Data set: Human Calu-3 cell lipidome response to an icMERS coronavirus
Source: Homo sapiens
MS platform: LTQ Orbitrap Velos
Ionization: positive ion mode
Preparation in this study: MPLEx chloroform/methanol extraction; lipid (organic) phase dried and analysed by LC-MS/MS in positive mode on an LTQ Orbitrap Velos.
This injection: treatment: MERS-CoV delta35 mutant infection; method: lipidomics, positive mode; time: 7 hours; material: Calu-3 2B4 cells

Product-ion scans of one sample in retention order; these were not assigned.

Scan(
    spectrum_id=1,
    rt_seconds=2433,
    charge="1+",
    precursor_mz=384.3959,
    m_z=np.array([105.025, 117.145, 119.074, 133.020, 142.847, 145.113, 155.178, 157.089, 175.166, 199.173, 201.205, 241.197, 310.380, 311.168, 323.325, 324.361, 327.247, 336.663, 339.320, 354.427, 366.367, 367.250]),
    y=np.array([41, 63, 52, 82, 65, 47, 44, 70, 56, 82, 42, 44, 75, 80, 999, 96, 50, 68, 71, 56, 679, 409])
)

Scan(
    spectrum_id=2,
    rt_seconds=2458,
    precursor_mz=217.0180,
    m_z=np.array([85.024, 105.086, 115.002, 129.055, 130.008, 149.003, 155.113, 157.057, 157.947, 161.180, 173.046, 175.143, 176.090, 181.067, 189.198, 199.125, 200.166]),
    y=np.array([42, 31, 24, 82, 53, 10, 508, 634, 95, 40, 866, 30, 27, 26, 44, 999, 23])
)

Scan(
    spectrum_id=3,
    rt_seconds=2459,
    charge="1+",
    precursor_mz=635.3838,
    m_z=np.array([401.246, 457.275, 513.425, 523.276, 577.548, 579.346, 580.484, 617.605, 618.565, 627.520]),
    y=np.array([41, 291, 107, 48, 46, 999, 11, 38, 16, 11])
)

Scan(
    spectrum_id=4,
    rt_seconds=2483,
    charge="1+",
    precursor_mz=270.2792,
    m_z=np.array([116.159, 127.043, 129.026, 138.024, 140.979, 147.161, 155.135, 156.120, 157.940, 170.023, 182.991, 185.114, 197.200, 199.156, 200.239, 207.050, 210.186, 225.217, 228.012, 234.270, 252.203, 253.294]),
    y=np.array([59, 57, 67, 126, 59, 54, 59, 53, 109, 60, 49, 170, 297, 61, 118, 323, 77, 87, 187, 140, 999, 993])
)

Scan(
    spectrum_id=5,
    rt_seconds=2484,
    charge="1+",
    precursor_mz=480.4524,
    m_z=np.array([293.183, 309.183, 329.273, 335.214, 350.242, 365.190, 379.273, 383.391, 395.206, 407.272, 417.386, 420.459, 421.349, 422.236, 423.124, 434.459, 435.392, 437.313, 438.439, 445.532, 462.367, 463.395]),
    y=np.array([59, 51, 53, 52, 57, 58, 61, 53, 172, 85, 88, 47, 67, 53, 52, 164, 999, 69, 88, 48, 762, 897])
)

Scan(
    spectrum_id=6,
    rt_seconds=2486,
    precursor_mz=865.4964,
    m_z=np.array([463.278, 464.299, 481.421, 509.257, 510.288, 511.474, 515.381, 527.287, 541.670, 561.362, 847.104, 847.792, 848.757]),
    y=np.array([493, 68, 34, 999, 136, 13, 14, 64, 19, 19, 22, 49, 15])
)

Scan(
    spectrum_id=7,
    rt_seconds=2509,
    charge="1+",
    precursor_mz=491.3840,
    m_z=np.array([151.032, 164.850, 297.264, 321.310, 365.301, 391.466, 392.416, 396.352, 405.415, 417.404, 421.351, 431.421, 432.697, 433.403, 435.425, 447.493, 449.658, 455.394, 457.323, 473.430, 474.411, 483.139]),
    y=np.array([40, 42, 39, 56, 39, 65, 39, 76, 65, 50, 63, 226, 64, 84, 126, 76, 64, 128, 42, 999, 369, 107])
)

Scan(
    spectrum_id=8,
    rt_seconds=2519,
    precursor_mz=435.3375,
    m_z=np.array([85.046, 86.042, 99.091, 127.033, 128.068, 141.073, 142.097, 171.096, 275.224, 276.155, 277.140, 289.174, 290.284, 291.216, 294.171, 295.225, 309.241, 321.004, 322.988, 351.064, 377.446, 417.378]),
    y=np.array([320, 124, 164, 529, 387, 630, 554, 186, 194, 581, 492, 274, 762, 624, 159, 225, 330, 232, 404, 146, 239, 999])
)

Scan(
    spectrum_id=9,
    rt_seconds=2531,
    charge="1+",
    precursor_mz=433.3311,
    m_z=np.array([83.080, 85.038, 99.016, 127.007, 141.048, 148.993, 166.998, 273.972, 275.065, 286.745, 289.058, 293.097, 307.142, 321.045, 323.007, 415.368]),
    y=np.array([16, 375, 177, 646, 715, 66, 23, 20, 785, 15, 999, 199, 228, 14, 20, 17])
)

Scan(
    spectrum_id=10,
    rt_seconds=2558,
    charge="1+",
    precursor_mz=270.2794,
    m_z=np.array([102.105, 103.103, 123.089, 124.091, 139.087, 172.125, 185.020, 185.853, 196.767, 207.040, 210.123, 212.260, 224.219, 225.117, 227.045, 228.202, 234.120, 235.277, 242.036, 252.190, 253.195, 261.271]),
    y=np.array([51, 59, 54, 44, 65, 71, 83, 39, 52, 127, 100, 57, 44, 56, 47, 154, 133, 169, 61, 673, 999, 37])
)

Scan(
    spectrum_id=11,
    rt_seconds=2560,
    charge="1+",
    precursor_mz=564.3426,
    m_z=np.array([219.174, 260.164, 346.176]),
    y=np.array([999, 280, 220])
)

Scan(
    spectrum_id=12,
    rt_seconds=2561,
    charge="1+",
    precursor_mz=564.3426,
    m_z=np.array([219.070, 260.131, 346.143, 347.229, 545.841, 546.563, 547.455]),
    y=np.array([109, 133, 999, 10, 10, 23, 43])
)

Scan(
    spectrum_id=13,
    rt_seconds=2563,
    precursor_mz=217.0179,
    m_z=np.array([57.937, 97.035, 111.062, 120.953, 123.104, 129.061, 129.981, 132.925, 141.020, 147.019, 154.997, 157.061, 158.011, 160.134, 161.116, 173.025, 173.934, 175.158, 176.044, 187.029, 193.956, 199.158]),
    y=np.array([21, 27, 81, 16, 16, 35, 37, 71, 16, 78, 561, 474, 97, 16, 239, 999, 49, 27, 96, 12, 30, 612])
)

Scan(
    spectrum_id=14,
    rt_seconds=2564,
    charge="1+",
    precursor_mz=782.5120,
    m_z=np.array([134.091, 146.982, 184.073, 203.142, 219.174, 234.185, 260.165, 303.170, 316.340, 346.176, 428.240, 539.839, 564.344, 599.502, 680.423, 760.369]),
    y=np.array([10, 12, 120, 20, 999, 20, 463, 261, 11, 311, 11, 10, 15, 15, 11, 12])
)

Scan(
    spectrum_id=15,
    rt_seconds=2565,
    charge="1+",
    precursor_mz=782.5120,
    m_z=np.array([219.079, 244.142, 260.078, 303.114, 346.092, 537.521, 563.673, 564.344, 597.576, 599.546, 641.637, 682.094, 684.862, 722.290, 723.578, 739.523, 764.521, 765.526]),
    y=np.array([51, 35, 411, 86, 447, 11, 48, 999, 20, 38, 35, 10, 13, 14, 100, 12, 142, 20])
)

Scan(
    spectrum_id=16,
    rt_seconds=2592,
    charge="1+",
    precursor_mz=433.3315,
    m_z=np.array([83.071, 85.045, 99.033, 127.058, 141.069, 148.946, 195.172, 261.197, 272.955, 275.155, 275.975, 287.358, 289.107, 292.352, 293.186, 307.181, 320.926, 323.032, 415.394]),
    y=np.array([16, 360, 175, 627, 721, 159, 17, 11, 21, 999, 11, 16, 982, 11, 229, 267, 37, 25, 46])
)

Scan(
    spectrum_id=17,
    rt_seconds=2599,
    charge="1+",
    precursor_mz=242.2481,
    m_z=np.array([69.100, 107.944, 114.124, 115.988, 129.152, 129.983, 142.090, 149.178, 153.046, 154.038, 169.073, 183.039, 184.062, 196.177, 197.093, 201.063, 207.151, 224.211, 225.142, 226.162, 227.096, 228.115]),
    y=np.array([25, 43, 28, 41, 25, 28, 111, 71, 62, 56, 64, 112, 159, 80, 29, 84, 57, 460, 999, 83, 36, 65])
)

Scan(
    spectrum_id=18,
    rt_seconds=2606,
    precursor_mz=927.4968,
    m_z=np.array([268.877, 286.893, 287.998, 304.956, 373.204, 407.295, 599.435, 663.570, 664.660, 667.536, 671.292, 685.673, 842.049, 842.672, 869.499, 909.619]),
    y=np.array([16, 999, 20, 14, 11, 11, 14, 106, 14, 22, 39, 21, 14, 59, 14, 35])
)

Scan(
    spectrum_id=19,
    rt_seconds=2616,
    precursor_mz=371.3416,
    m_z=np.array([111.044, 116.968, 118.985, 128.953, 129.055, 145.037, 157.943, 181.133, 187.806, 193.768, 195.036, 196.039, 203.985, 222.216, 226.168, 268.949, 310.003, 310.997, 329.007, 353.044, 355.073, 371.342]),
    y=np.array([21, 59, 7, 15, 11, 6, 6, 6, 8, 8, 426, 20, 6, 7, 7, 26, 7, 27, 30, 12, 8, 999])
)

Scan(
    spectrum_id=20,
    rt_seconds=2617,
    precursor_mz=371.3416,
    m_z=np.array([111.096, 128.990, 147.089, 155.057, 194.982, 241.186, 259.142, 271.966, 275.251, 286.928, 288.937, 294.154, 295.008, 297.150, 311.097, 315.335, 329.039, 330.101, 353.269, 354.312, 355.083, 356.190]),
    y=np.array([68, 234, 223, 75, 158, 210, 701, 57, 68, 123, 110, 73, 59, 80, 140, 96, 739, 104, 692, 196, 999, 209])
)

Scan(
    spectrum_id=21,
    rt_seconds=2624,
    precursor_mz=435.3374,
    m_z=np.array([127.035, 128.086, 141.091, 142.143, 143.183, 150.048, 171.193, 249.263, 275.046, 276.212, 277.133, 289.127, 290.244, 291.236, 309.339, 323.028, 325.004, 375.441, 377.465, 399.693, 417.422, 418.451]),
    y=np.array([210, 189, 343, 380, 160, 123, 182, 115, 291, 610, 627, 295, 743, 622, 165, 459, 143, 143, 284, 126, 999, 227])
)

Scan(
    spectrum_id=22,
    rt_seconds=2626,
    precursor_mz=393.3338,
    m_z=np.array([113.037, 137.114, 149.117, 179.209, 217.256, 239.204, 253.239, 263.219, 267.316, 277.343, 280.271, 281.249, 291.323, 295.315, 305.203, 309.329, 319.339, 337.392, 347.381, 357.342, 375.394, 376.466]),
    y=np.array([35, 57, 28, 29, 31, 71, 66, 62, 66, 48, 32, 114, 41, 82, 40, 89, 42, 39, 42, 143, 999, 290])
)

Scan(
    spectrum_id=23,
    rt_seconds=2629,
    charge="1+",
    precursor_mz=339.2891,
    m_z=np.array([95.048, 97.114, 107.121, 109.088, 111.065, 121.099, 123.097, 125.168, 135.029, 137.100, 149.047, 151.104, 163.080, 165.107, 191.195, 195.223, 247.302, 265.233, 283.306, 303.375, 304.342, 321.344]),
    y=np.array([233, 132, 59, 134, 187, 295, 88, 77, 318, 102, 153, 129, 87, 77, 66, 57, 437, 999, 72, 71, 88, 424])
)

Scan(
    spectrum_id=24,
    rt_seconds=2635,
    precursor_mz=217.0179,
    m_z=np.array([67.012, 88.987, 109.928, 111.024, 128.967, 130.003, 133.177, 147.187, 149.015, 155.089, 156.945, 158.017, 159.163, 173.061, 175.098, 183.092, 189.096, 199.133, 200.089, 201.245]),
    y=np.array([33, 19, 14, 57, 12, 70, 48, 19, 30, 810, 575, 69, 66, 999, 47, 51, 16, 903, 19, 20])
)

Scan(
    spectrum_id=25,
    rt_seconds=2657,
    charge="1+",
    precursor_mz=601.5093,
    m_z=np.array([130.967, 159.001, 175.143, 201.103, 203.183, 204.185, 205.181, 241.293, 242.232, 245.260, 269.181, 270.218, 312.124, 313.270, 314.302, 315.301, 344.306, 345.345, 368.427, 369.296, 583.631, 584.530]),
    y=np.array([12, 16, 17, 10, 32, 27, 15, 18, 10, 12, 54, 53, 13, 573, 999, 624, 19, 11, 18, 10, 48, 39])
)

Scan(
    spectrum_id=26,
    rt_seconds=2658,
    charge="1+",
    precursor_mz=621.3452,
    m_z=np.array([161.007, 215.092, 225.009, 229.015, 239.017, 241.162, 271.222, 281.123, 335.144, 337.241, 338.352, 351.230, 415.193, 416.370, 433.216, 509.185, 561.635, 563.813, 565.300, 566.327, 602.941, 603.717]),
    y=np.array([59, 38, 194, 92, 174, 48, 126, 65, 162, 112, 37, 52, 863, 192, 68, 269, 47, 39, 999, 36, 36, 107])
)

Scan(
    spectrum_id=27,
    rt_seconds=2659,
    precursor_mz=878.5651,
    m_z=np.array([287.052, 373.295, 396.460, 435.280, 495.307, 512.529, 513.229, 575.626, 599.461, 600.706, 615.577, 618.546, 622.437, 651.305, 685.453, 759.616, 818.623, 853.793, 854.708, 860.646, 861.835, 862.567]),
    y=np.array([999, 30, 58, 62, 48, 40, 40, 31, 110, 57, 89, 32, 43, 39, 37, 37, 87, 52, 52, 125, 61, 36])
)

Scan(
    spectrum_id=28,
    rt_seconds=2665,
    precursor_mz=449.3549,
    m_z=np.array([85.042, 86.041, 99.013, 141.058, 142.109, 143.170, 148.992, 150.109, 151.012, 167.075, 168.041, 289.084, 290.174, 291.143, 307.220, 308.187, 309.179, 389.437, 391.380, 413.400, 431.474, 432.411]),
    y=np.array([351, 185, 141, 765, 505, 63, 53, 49, 64, 117, 50, 168, 500, 448, 266, 771, 999, 50, 54, 55, 701, 135])
)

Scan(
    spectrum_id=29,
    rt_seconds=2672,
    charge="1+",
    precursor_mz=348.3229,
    m_z=np.array([85.996, 91.083, 109.042, 167.098, 192.197, 216.069, 222.096, 225.184, 230.178, 258.308, 284.248, 289.077, 290.187, 305.041, 307.233, 313.224, 318.167, 321.013, 330.333, 331.327, 332.196, 339.382]),
    y=np.array([94, 115, 97, 124, 190, 199, 96, 208, 298, 109, 114, 182, 273, 105, 193, 92, 180, 130, 660, 999, 125, 262])
)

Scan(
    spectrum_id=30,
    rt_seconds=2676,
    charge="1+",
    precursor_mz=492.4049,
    m_z=np.array([433.380, 447.310, 448.396, 449.348, 474.811, 475.526, 476.560]),
    y=np.array([13, 121, 999, 18, 18, 160, 23])
)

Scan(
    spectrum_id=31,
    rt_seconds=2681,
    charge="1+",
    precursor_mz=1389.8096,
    m_z=np.array([452.479, 518.851, 647.922, 690.380, 771.229, 774.071, 809.998, 860.806, 879.743, 883.532, 1117.802, 1135.977, 1175.881, 1244.406, 1274.036, 1331.384, 1345.885, 1371.955]),
    y=np.array([49, 219, 194, 368, 71, 119, 231, 309, 174, 143, 173, 77, 190, 140, 151, 574, 219, 999])
)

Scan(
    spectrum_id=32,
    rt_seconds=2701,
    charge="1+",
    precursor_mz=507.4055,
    m_z=np.array([95.954, 110.105, 113.983, 114.066, 148.895, 151.917, 191.960, 252.267, 445.413, 456.797, 489.464, 490.727]),
    y=np.array([737, 768, 717, 680, 657, 731, 836, 999, 832, 721, 876, 706])
)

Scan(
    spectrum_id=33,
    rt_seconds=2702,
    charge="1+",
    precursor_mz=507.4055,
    m_z=np.array([184.059, 237.187, 243.053, 252.250, 253.125, 331.176, 374.368, 389.433, 409.461, 419.703, 435.315, 437.428, 447.509, 448.495, 449.337, 460.441, 461.322, 471.499, 476.667, 477.438, 489.487, 490.543]),
    y=np.array([41, 33, 53, 34, 39, 36, 36, 48, 46, 51, 38, 68, 131, 84, 97, 33, 50, 175, 33, 73, 999, 212])
)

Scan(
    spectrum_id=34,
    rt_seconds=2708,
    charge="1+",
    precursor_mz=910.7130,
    m_z=np.array([283.023, 284.037, 285.063, 431.312, 598.086, 613.714, 627.866, 628.715, 629.452, 647.965, 648.710, 649.676, 650.581, 651.805, 725.706, 753.532, 791.752, 799.811, 822.727, 823.709, 844.653, 893.579]),
    y=np.array([337, 181, 75, 55, 47, 56, 50, 73, 68, 181, 450, 491, 999, 95, 87, 47, 83, 54, 52, 88, 100, 58])
)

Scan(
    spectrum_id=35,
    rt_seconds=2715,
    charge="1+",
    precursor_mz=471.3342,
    m_z=np.array([171.005, 172.009, 189.015, 190.019, 329.172, 330.175, 331.179, 471.335]),
    y=np.array([45, 26, 23, 19, 152, 342, 106, 999])
)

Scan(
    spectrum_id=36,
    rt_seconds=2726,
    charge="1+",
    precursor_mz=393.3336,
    m_z=np.array([108.959, 151.062, 165.090, 183.163, 193.168, 221.166, 225.092, 239.212, 249.311, 253.268, 267.195, 277.236, 281.187, 295.260, 309.295, 323.397, 337.403, 357.361, 363.381, 375.375, 376.349, 393.336]),
    y=np.array([36, 44, 57, 67, 39, 37, 49, 69, 66, 61, 92, 52, 95, 90, 125, 44, 47, 112, 62, 754, 154, 999])
)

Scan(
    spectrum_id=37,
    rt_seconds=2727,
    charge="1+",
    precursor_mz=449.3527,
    m_z=np.array([90.866, 97.025, 99.040, 135.030, 149.023, 150.027, 151.029, 218.810, 227.983, 377.367]),
    y=np.array([51, 46, 52, 51, 999, 814, 266, 48, 48, 70])
)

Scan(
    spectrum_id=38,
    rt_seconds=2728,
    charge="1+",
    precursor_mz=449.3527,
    m_z=np.array([83.016, 84.056, 85.035, 86.078, 99.032, 100.062, 101.111, 141.062, 142.079, 143.067, 149.026, 150.023, 151.056, 167.985, 288.077, 289.243, 290.197, 291.152, 307.260, 308.210, 309.212, 431.447]),
    y=np.array([53, 22, 373, 165, 259, 145, 26, 999, 737, 161, 52, 21, 24, 18, 23, 332, 705, 850, 135, 498, 575, 109])
)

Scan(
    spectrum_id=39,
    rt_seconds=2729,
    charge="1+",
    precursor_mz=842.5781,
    m_z=np.array([500.550, 502.650, 518.630, 524.514, 560.371, 614.386, 615.801, 622.538, 648.580, 655.599, 657.773, 662.607, 680.683, 697.821, 700.871, 701.807, 756.776, 783.607, 813.663, 814.788, 824.472, 825.552]),
    y=np.array([999, 60, 757, 47, 58, 39, 58, 91, 54, 49, 418, 107, 529, 51, 49, 43, 119, 58, 54, 49, 135, 46])
)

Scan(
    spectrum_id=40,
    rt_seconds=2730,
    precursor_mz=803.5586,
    m_z=np.array([203.076, 204.057, 205.071, 219.096, 220.115, 221.095, 504.416, 505.152, 560.582, 561.348, 562.278, 617.147, 618.316, 673.394, 674.511, 728.444, 729.642, 730.596, 784.283, 784.999, 786.360, 787.061]),
    y=np.array([57, 41, 12, 999, 784, 186, 16, 12, 15, 21, 24, 17, 14, 14, 18, 10, 54, 96, 14, 34, 506, 11])
)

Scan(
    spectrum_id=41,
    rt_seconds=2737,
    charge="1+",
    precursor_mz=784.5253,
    m_z=np.array([120.966, 163.112, 184.073, 203.143, 204.148, 219.174, 220.178, 260.164, 261.170, 313.275, 325.275, 326.278, 332.158, 339.288, 340.294, 346.179, 347.181, 436.337, 437.338, 445.235, 460.252, 599.500]),
    y=np.array([122, 150, 731, 312, 69, 999, 526, 182, 69, 144, 104, 103, 70, 100, 107, 100, 143, 98, 158, 109, 112, 124])
)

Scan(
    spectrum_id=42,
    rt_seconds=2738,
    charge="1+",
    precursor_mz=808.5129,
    m_z=np.array([152.007, 153.002, 153.011, 154.011, 164.007, 203.143, 219.174, 220.178, 221.181, 241.157, 242.160, 243.163, 270.183, 271.187, 370.174, 371.177, 372.179, 382.173, 588.341, 589.344, 590.347, 808.515]),
    y=np.array([999, 23, 74, 11, 19, 24, 715, 365, 26, 544, 272, 21, 23, 11, 992, 713, 93, 12, 157, 387, 87, 396])
)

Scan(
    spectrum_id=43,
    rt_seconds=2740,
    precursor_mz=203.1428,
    m_z=np.array([71.030, 92.948, 99.014, 109.128, 115.888, 119.002, 121.112, 123.058, 143.019, 144.826, 147.087, 148.154, 150.157, 155.961, 157.065, 159.099, 161.075, 162.084, 175.166, 185.139, 187.121, 199.005]),
    y=np.array([200, 48, 107, 360, 166, 103, 124, 132, 488, 309, 144, 51, 46, 114, 196, 233, 999, 240, 413, 705, 108, 125])
)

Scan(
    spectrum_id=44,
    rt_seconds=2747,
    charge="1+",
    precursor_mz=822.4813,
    m_z=np.array([322.292, 385.387, 457.362, 459.355, 460.223, 483.379, 484.409, 586.523, 604.448, 623.609, 637.760, 650.634, 699.784, 700.631, 701.543, 732.026, 761.335, 763.657, 766.538, 779.355, 790.583, 804.674]),
    y=np.array([57, 115, 72, 372, 361, 609, 517, 85, 999, 844, 118, 92, 72, 148, 66, 65, 73, 115, 175, 80, 74, 418])
)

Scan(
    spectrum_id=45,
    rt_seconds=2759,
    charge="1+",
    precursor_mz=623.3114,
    m_z=np.array([153.134, 249.267, 267.246, 322.050, 335.335, 337.324, 339.345, 511.401, 547.641, 563.606, 564.967, 566.689, 567.484, 577.686, 603.855, 604.755, 606.243, 606.975]),
    y=np.array([13, 35, 395, 280, 11, 11, 22, 30, 14, 30, 21, 27, 82, 12, 13, 55, 999, 30])
)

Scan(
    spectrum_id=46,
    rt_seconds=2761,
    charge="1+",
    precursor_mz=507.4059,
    m_z=np.array([118.849, 247.822, 253.037, 271.052, 284.756, 429.783, 464.504, 504.268]),
    y=np.array([721, 816, 984, 999, 846, 862, 846, 815])
)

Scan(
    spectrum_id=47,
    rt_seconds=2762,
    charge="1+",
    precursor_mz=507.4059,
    m_z=np.array([225.036, 235.270, 253.127, 271.111, 281.260, 313.290, 393.374, 405.467, 409.434, 410.485, 419.425, 433.490, 447.482, 450.143, 461.510, 462.892, 471.523, 472.558, 477.395, 478.861, 489.486, 490.453]),
    y=np.array([49, 26, 52, 38, 51, 29, 32, 40, 156, 54, 29, 63, 154, 43, 51, 42, 121, 45, 49, 34, 999, 275])
)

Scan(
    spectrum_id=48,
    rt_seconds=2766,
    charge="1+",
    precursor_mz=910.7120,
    m_z=np.array([287.035, 339.382, 357.262, 429.195, 628.740, 642.773, 648.655, 649.706, 650.714, 651.737, 692.524, 700.648, 723.683, 724.754, 725.632, 791.583, 821.721, 823.854, 825.693, 851.588, 892.791, 893.827]),
    y=np.array([208, 176, 167, 169, 190, 167, 171, 415, 999, 414, 171, 356, 280, 192, 255, 193, 387, 224, 186, 167, 454, 195])
)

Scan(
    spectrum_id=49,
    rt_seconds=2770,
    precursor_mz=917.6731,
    m_z=np.array([469.391, 470.396, 471.405]),
    y=np.array([565, 999, 614])
)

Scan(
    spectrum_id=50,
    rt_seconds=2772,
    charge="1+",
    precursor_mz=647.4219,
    m_z=np.array([479.234, 535.297, 591.360, 647.422]),
    y=np.array([70, 555, 999, 839])
)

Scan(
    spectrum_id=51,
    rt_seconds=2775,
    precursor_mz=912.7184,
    m_z=np.array([534.300, 561.598, 626.458, 632.607, 651.636, 652.620, 694.408, 709.713, 732.514, 765.540, 792.457, 793.762, 825.776, 827.762, 828.595, 839.739, 853.222, 856.707, 875.703, 877.897, 894.866, 895.803]),
    y=np.array([85, 81, 122, 65, 159, 999, 71, 129, 91, 80, 155, 504, 300, 109, 101, 95, 89, 82, 76, 157, 153, 150])
)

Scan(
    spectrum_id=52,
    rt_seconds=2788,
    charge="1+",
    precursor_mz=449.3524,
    m_z=np.array([83.119, 85.031, 86.061, 87.098, 99.043, 100.011, 101.137, 141.020, 142.057, 143.032, 148.971, 149.972, 151.038, 167.982, 289.116, 290.153, 291.142, 307.211, 308.285, 309.179, 431.474, 432.404]),
    y=np.array([15, 283, 142, 13, 230, 148, 17, 839, 689, 177, 47, 30, 21, 16, 468, 938, 999, 65, 210, 185, 79, 15])
)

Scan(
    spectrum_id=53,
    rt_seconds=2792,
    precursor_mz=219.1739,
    m_z=np.array([88.987, 97.121, 109.085, 120.999, 122.967, 133.078, 135.138, 136.989, 140.976, 145.185, 149.128, 156.095, 159.097, 163.178, 175.099, 177.187, 187.047, 189.146, 191.048, 201.134, 202.161, 204.091]),
    y=np.array([117, 39, 194, 241, 282, 150, 972, 236, 86, 56, 726, 230, 317, 999, 173, 364, 71, 59, 71, 633, 382, 38])
)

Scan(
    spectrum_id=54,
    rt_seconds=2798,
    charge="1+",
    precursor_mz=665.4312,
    m_z=np.array([118.844, 146.982, 149.058, 242.943, 277.878, 346.822, 413.050, 439.205, 457.090, 469.001, 474.128, 479.234, 495.266, 497.244, 535.297, 541.478, 553.306, 591.360, 647.422, 661.321]),
    y=np.array([35, 124, 30, 25, 31, 26, 40, 71, 29, 29, 33, 182, 66, 358, 478, 552, 138, 735, 999, 31])
)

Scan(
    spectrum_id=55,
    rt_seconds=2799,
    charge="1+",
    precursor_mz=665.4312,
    m_z=np.array([541.482, 553.367, 591.387, 609.382, 647.485, 648.575]),
    y=np.array([71, 18, 111, 347, 999, 23])
)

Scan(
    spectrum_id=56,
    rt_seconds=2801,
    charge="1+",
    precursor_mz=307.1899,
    m_z=np.array([57.063, 85.060, 99.121, 123.141, 141.065, 148.942, 166.993, 179.122, 207.075, 209.237, 223.261, 251.067, 265.193, 279.233, 285.023, 287.988, 289.121, 290.113]),
    y=np.array([28, 181, 86, 12, 217, 999, 375, 12, 11, 11, 14, 24, 12, 17, 14, 11, 354, 19])
)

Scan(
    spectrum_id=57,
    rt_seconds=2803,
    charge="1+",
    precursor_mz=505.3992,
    m_z=np.array([164.184, 183.996, 226.179, 235.191, 283.127, 289.249, 293.343, 296.361, 323.659, 341.194, 347.321, 376.389, 379.418, 390.433, 391.386, 427.406, 461.545, 463.346, 487.550, 488.518, 496.408, 497.502]),
    y=np.array([118, 67, 210, 37, 76, 33, 67, 124, 92, 113, 72, 72, 77, 41, 78, 53, 100, 197, 999, 388, 74, 69])
)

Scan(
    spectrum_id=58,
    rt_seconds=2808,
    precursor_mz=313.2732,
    m_z=np.array([67.028, 71.104, 81.056, 83.099, 85.081, 95.080, 97.053, 99.087, 109.094, 111.068, 123.047, 125.081, 136.999, 139.056, 151.025, 165.164, 221.283, 239.284, 257.215, 258.297, 295.287, 296.303]),
    y=np.array([30, 47, 172, 152, 75, 239, 144, 32, 172, 31, 167, 63, 89, 29, 57, 39, 81, 628, 999, 55, 92, 206])
)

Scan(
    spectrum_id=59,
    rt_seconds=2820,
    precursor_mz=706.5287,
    m_z=np.array([125.000, 184.073, 185.077, 186.078, 706.531]),
    y=np.array([14, 999, 251, 103, 25])
)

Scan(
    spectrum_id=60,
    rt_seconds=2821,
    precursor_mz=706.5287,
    m_z=np.array([184.027, 185.011, 185.997, 438.522, 469.798, 633.646, 688.759]),
    y=np.array([999, 359, 148, 15, 11, 50, 11])
)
